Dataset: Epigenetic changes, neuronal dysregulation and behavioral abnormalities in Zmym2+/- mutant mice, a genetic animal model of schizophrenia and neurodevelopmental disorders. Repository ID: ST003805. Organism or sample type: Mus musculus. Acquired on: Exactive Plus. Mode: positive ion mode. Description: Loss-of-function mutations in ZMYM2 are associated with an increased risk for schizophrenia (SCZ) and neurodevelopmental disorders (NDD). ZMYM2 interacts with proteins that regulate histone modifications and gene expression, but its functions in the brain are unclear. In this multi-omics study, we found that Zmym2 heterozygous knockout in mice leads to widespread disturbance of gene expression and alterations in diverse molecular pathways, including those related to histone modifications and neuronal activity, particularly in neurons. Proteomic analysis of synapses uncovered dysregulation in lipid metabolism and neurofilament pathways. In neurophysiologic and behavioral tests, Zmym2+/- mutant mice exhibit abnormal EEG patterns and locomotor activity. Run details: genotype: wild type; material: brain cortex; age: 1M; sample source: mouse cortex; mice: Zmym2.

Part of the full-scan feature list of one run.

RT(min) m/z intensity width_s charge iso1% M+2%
4.24 436.130 8.2e4 6 - - -
4.24 372.311 6.9e5 3 1 24 3
4.24 404.301 1.2e5 3 - - -
4.24 448.327 9.9e4 3 1 34 -
4.25 307.188 5.1e5 7 1 21 -
4.25 371.241 2.9e5 3 1 24 -
4.25 366.285 1.1e5 3 - - -
4.25 414.148 9.1e4 7 - - -
4.25 236.084 8.2e4 27 - - -
4.25 329.170 1.9e5 6 - - -
4.25 302.233 1.1e5 7 - - -
4.25 268.199 9.8e4 7 - - -
4.27 267.196 5.8e5 7 - - -
4.27 318.300 1.3e5 3 1 22 -
4.28 340.216 8.0e4 3 - - -
4.28 273.206 7.3e5 3 1 17 -
4.28 257.211 6.5e5 3 1 18 -
4.28 510.286 3.7e5 3 1 31 -
4.28 275.222 3.4e5 3 1 18 -
4.28 311.258 1.7e5 4 - - -
4.28 295.188 1.6e5 4 1 19 17
4.28 313.177 1.4e5 3 1 23 -
4.28 284.295 1.3e5 5 1 19 -
4.28 421.233 7.2e4 3 - - -
4.29 457.304 1.7e5 3 1 23 -
4.29 358.331 9.8e4 5 - - -
4.29 275.237 3.9e5 3 1 21 -
4.30 316.285 1.6e5 4 1 22 -
4.30 485.290 1.5e5 3 1 28 -
4.30 237.148 1.4e5 3 1 17 -
4.30 252.159 1.4e5 3 - - -
4.30 315.193 1.1e5 3 - - -
4.30 502.317 2.0e5 3 1 31 -
4.30 377.266 1.6e5 5 1 25 -
4.30 524.550 9.9e4 28 - - -
4.30 349.201 9.0e4 6 - - -
4.31 535.354 1.3e5 3 1 32 -
4.31 293.175 3.9e5 3 1 20 -
4.31 315.157 2.2e5 3 1 17 -
4.31 403.209 2.0e5 6 1 29 -
4.32 255.279 5.8e5 3 1 17 -
4.32 314.305 1.7e5 3 - - -
4.32 247.227 3.0e5 3 1 14 -
4.32 275.258 1.1e5 3 - - -
4.32 498.379 7.6e4 25 - - -
4.32 367.246 2.3e5 3 1 17 -
4.32 237.221 1.6e5 6 - - -
4.32 416.337 8.3e4 3 1 35 -
4.33 291.253 3.4e5 3 1 17 -
4.33 279.280 1.4e5 3 1 25 -
4.33 355.215 8.2e4 3 - - -
4.33 308.280 2.1e5 3 - - -
4.33 292.285 8.8e4 3 - - -
4.33 321.241 8.7e4 4 - - -
4.34 354.337 2.7e5 8 - - -
4.34 329.211 9.7e4 2 - - -
4.34 352.306 1.2e5 3 - - -
4.35 372.347 1.9e5 3 1 23 -
4.35 315.173 1.4e5 5 - - -
4.35 396.332 1.4e5 3 - - -
4.35 387.321 8.8e4 4 - - -
4.35 335.279 8.4e4 4 - - -
4.35 258.243 8.1e4 5 - - -
4.35 238.067 5.3e5 160 - - -
4.35 440.359 1.4e5 4 - - -
4.35 572.437 1.1e5 4 - - -
4.35 358.295 8.2e4 4 - - -
4.36 484.385 1.4e5 3 1 32 -
4.36 312.254 1.3e5 3 - - -
4.36 616.464 1.2e5 3 - - -
4.36 301.217 8.1e4 4 - - -
4.36 660.490 7.6e4 3 - - -
4.36 602.333 7.5e4 3 - - -
4.36 393.309 6.6e5 3 1 25 -
4.36 416.268 2.3e5 3 1 27 -
4.36 336.311 2.1e5 3 1 23 -
4.36 268.264 1.7e5 3 - - -
4.36 528.411 1.4e5 3 1 28 -
4.36 427.303 1.4e5 4 1 37 -
4.36 356.279 1.3e5 6 - - -
4.36 339.289 1.1e5 6 - - -
4.36 391.107 8.6e4 3 - - -
4.36 443.205 8.2e4 3 - - -
4.37 355.284 5.5e5 6 1 23 -
4.37 299.258 3.0e5 4 - - -
4.37 411.251 1.1e5 4 - - -
4.37 239.237 9.0e4 8 - - -
4.37 352.319 2.5e5 2 - - -
4.37 576.411 2.0e5 6 1 30 -
4.37 307.224 1.8e5 4 - - -
4.37 319.285 1.5e5 3 - - -
4.37 267.232 1.4e5 4 1 27 -
4.37 323.258 1.3e5 6 - - -
4.37 427.179 7.7e4 3 - - -
4.37 400.168 7.4e4 4 - - -
4.38 396.280 4.8e5 6 1 13 -
4.38 318.264 2.7e5 3 1 21 -
4.38 367.284 9.2e4 12 - - -
4.38 341.269 1.9e5 5 1 23 -
4.38 404.338 1.7e5 6 1 28 -
